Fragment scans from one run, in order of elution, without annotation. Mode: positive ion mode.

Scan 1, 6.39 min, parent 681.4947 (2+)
96.781 : 0.122
102.067 : 0.121
122.461 : 0.118
133.086 : 1.000
150.562 : 0.093
166.564 : 0.118
177.112 : 0.444
221.138 : 0.148
302.204 : 0.186
596.923 : 0.132

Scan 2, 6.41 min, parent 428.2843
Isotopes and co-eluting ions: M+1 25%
54.063 : 0.006
85.029 : 0.005
164.083 : 0.008
165.091 : 0.012
190.837 : 0.006
302.167 : 0.007
325.329 : 0.012
336.063 : 0.005
372.221 : 0.018
428.284 : 1.000

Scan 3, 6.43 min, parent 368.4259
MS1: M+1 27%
60.081 : 0.008
368.425 : 1.000

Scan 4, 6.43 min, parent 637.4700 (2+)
89.060 : 0.376
97.102 : 0.048
125.096 : 0.038
133.086 : 0.355
147.116 : 0.039
177.112 : 0.124
189.113 : 0.046
214.781 : 0.269
337.024 : 0.130
393.086 : 0.149
469.116 : 0.098
525.181 : 0.383
577.368 : 0.046
581.242 : 1.000

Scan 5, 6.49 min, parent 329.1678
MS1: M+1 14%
62.061 : 0.010
65.088 : 0.009
107.850 : 0.009
249.720 : 0.008
268.263 : 0.024
313.049 : 0.015
329.168 : 1.000

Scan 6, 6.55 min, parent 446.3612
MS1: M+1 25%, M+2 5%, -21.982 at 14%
199.045 : 0.056
206.099 : 0.056
360.029 : 0.072
446.358 : 1.000

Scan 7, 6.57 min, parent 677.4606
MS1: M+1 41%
60.956 : 0.051
75.047 : 0.031
195.098 : 0.042
211.095 : 0.065
214.867 : 0.220
214.892 : 0.055
232.266 : 0.032
302.203 : 0.035
421.220 : 0.108
489.352 : 0.147
492.601 : 0.037
505.349 : 0.103
545.913 : 0.036
677.459 : 1.000

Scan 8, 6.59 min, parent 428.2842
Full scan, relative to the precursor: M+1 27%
311.294 : 0.005
325.329 : 0.014
372.222 : 0.024
392.912 : 0.005
428.284 : 1.000

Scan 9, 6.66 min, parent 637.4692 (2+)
89.060 : 0.367
102.068 : 0.055
109.102 : 0.105
119.086 : 0.046
133.086 : 0.309
177.113 : 0.107
189.113 : 0.063
214.771 : 0.395
337.024 : 0.201
393.089 : 0.215
469.119 : 0.121
525.180 : 0.393
581.244 : 1.000
747.884 : 0.048

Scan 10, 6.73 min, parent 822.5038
86.097 : 0.068
125.000 : 0.024
152.006 : 0.021
164.007 : 0.041
184.074 : 1.000
219.175 : 0.106
325.152 : 0.038
368.158 : 0.048
386.169 : 0.025
586.323 : 0.051
822.505 : 0.139

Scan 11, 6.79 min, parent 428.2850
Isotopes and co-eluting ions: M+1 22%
302.206 : 0.006
311.296 : 0.005
325.330 : 0.012
372.222 : 0.017
428.285 : 1.000

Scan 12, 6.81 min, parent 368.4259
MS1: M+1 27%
60.082 : 0.009
368.426 : 1.000

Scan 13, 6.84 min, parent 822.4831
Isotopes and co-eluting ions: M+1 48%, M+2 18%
86.097 : 0.073
125.000 : 0.033
184.073 : 1.000
822.483 : 0.075

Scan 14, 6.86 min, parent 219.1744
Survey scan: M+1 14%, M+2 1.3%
203.143 : 0.084
219.174 : 1.000

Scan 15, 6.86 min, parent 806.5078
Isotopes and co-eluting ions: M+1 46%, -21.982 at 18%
60.980 : 0.105
86.097 : 0.077
89.060 : 0.049
152.007 : 0.435
184.073 : 1.000
185.077 : 0.081
207.995 : 0.047
219.174 : 0.479
241.156 : 0.300
302.159 : 0.088
370.174 : 0.541
588.338 : 0.239
769.256 : 0.048
806.508 : 0.993

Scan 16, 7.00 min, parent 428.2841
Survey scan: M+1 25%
57.048 : 0.005
60.905 : 0.009
215.047 : 0.010
215.072 : 0.027
302.166 : 0.006
309.279 : 0.006
311.862 : 0.005
324.044 : 0.005
325.330 : 0.012
372.222 : 0.011
428.284 : 1.000

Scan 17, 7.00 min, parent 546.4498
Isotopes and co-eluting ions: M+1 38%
60.958 : 0.034
89.060 : 0.031
155.990 : 0.018
214.874 : 0.184
292.225 : 0.090
311.686 : 0.022
315.941 : 0.019
318.240 : 0.031
320.256 : 0.192
546.451 : 1.000

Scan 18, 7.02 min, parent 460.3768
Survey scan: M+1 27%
65.067 : 0.349
102.065 : 0.338
133.085 : 0.378
137.060 : 0.517
159.081 : 0.309
163.846 : 0.382
173.096 : 0.335
319.121 : 0.353
340.168 : 0.336
387.943 : 0.322
421.245 : 0.324
425.378 : 0.456
442.401 : 0.367
443.388 : 1.000

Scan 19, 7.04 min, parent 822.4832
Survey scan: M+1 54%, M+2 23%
86.097 : 0.085
89.060 : 0.028
125.000 : 0.023
184.074 : 1.000
639.489 : 0.037
822.480 : 0.171

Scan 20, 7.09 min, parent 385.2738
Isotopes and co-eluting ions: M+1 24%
67.055 : 1.000
79.055 : 0.929
81.070 : 0.703
91.055 : 0.836
93.070 : 0.917
95.086 : 0.505
105.070 : 0.542
107.086 : 0.511
117.070 : 0.356
119.086 : 0.490
121.101 : 0.310
131.086 : 0.467
133.101 : 0.340
145.101 : 0.331

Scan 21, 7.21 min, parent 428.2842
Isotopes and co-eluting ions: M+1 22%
60.958 : 0.006
60.961 : 0.008
214.866 : 0.044
220.781 : 0.006
325.329 : 0.016
372.223 : 0.020
428.284 : 1.000

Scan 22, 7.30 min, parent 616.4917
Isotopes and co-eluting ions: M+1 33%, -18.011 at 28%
57.070 : 0.017
60.984 : 0.022
81.071 : 0.016
89.060 : 0.062
133.086 : 0.019
144.120 : 0.016
194.115 : 0.097
208.131 : 0.020
234.147 : 0.050
316.226 : 0.023
318.241 : 0.029
334.236 : 0.344
336.252 : 0.023
616.494 : 1.000

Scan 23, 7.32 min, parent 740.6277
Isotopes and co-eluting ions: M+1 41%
60.981 : 0.037
89.060 : 0.102
98.109 : 0.023
133.086 : 0.034
164.136 : 0.024
443.362 : 0.207
459.355 : 0.262
473.372 : 0.024
740.628 : 1.000

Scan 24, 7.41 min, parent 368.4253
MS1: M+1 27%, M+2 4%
60.081 : 0.006
368.425 : 1.000

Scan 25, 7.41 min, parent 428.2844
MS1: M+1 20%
60.960 : 0.008
145.097 : 0.005
214.851 : 0.014
214.877 : 0.032
311.294 : 0.006
325.330 : 0.009
372.222 : 0.020
379.103 : 0.005
428.285 : 1.000

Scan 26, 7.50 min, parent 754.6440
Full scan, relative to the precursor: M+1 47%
60.985 : 0.021
89.060 : 0.019
92.985 : 0.014
172.096 : 0.012
172.911 : 0.013
184.074 : 0.047
302.206 : 0.023
457.377 : 0.228
473.372 : 0.252
754.644 : 1.000

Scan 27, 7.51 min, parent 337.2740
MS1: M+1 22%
55.055 : 0.249
57.034 : 0.223
67.055 : 0.521
69.071 : 0.456
81.071 : 0.641
83.086 : 0.308
93.071 : 0.198
95.086 : 0.593
97.102 : 0.160
109.102 : 0.271
121.101 : 0.144
123.117 : 0.167
133.102 : 0.138
337.278 : 1.000

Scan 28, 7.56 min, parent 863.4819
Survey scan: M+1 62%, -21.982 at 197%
60.983 : 0.031
89.060 : 0.037
124.938 : 0.165
142.949 : 0.092
176.993 : 0.063
198.975 : 0.058
373.210 : 0.024
461.203 : 0.236
479.215 : 0.153
509.205 : 0.284
527.214 : 0.170
535.246 : 0.021
703.080 : 0.022
863.480 : 1.000

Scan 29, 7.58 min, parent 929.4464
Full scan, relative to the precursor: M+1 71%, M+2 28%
152.062 : 0.027
165.070 : 0.035
167.086 : 1.000
929.447 : 0.122

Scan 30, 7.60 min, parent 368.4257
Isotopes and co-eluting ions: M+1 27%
60.082 : 0.009
215.711 : 0.014
368.426 : 1.000

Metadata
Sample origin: Mus musculus
Instrument: Thermo Q Exactive HF-X Orbitrap
Preparation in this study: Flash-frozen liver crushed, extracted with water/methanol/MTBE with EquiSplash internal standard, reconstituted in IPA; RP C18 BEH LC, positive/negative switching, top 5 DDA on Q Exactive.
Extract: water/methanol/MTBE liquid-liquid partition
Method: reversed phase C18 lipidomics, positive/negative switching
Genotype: p53 K316P mutant
Strain: C57BL/6J
Material: liver
Dataset: p53 K316P mutation results in increased liver triglyceride levels and increased rates of de novo lipogenesis.
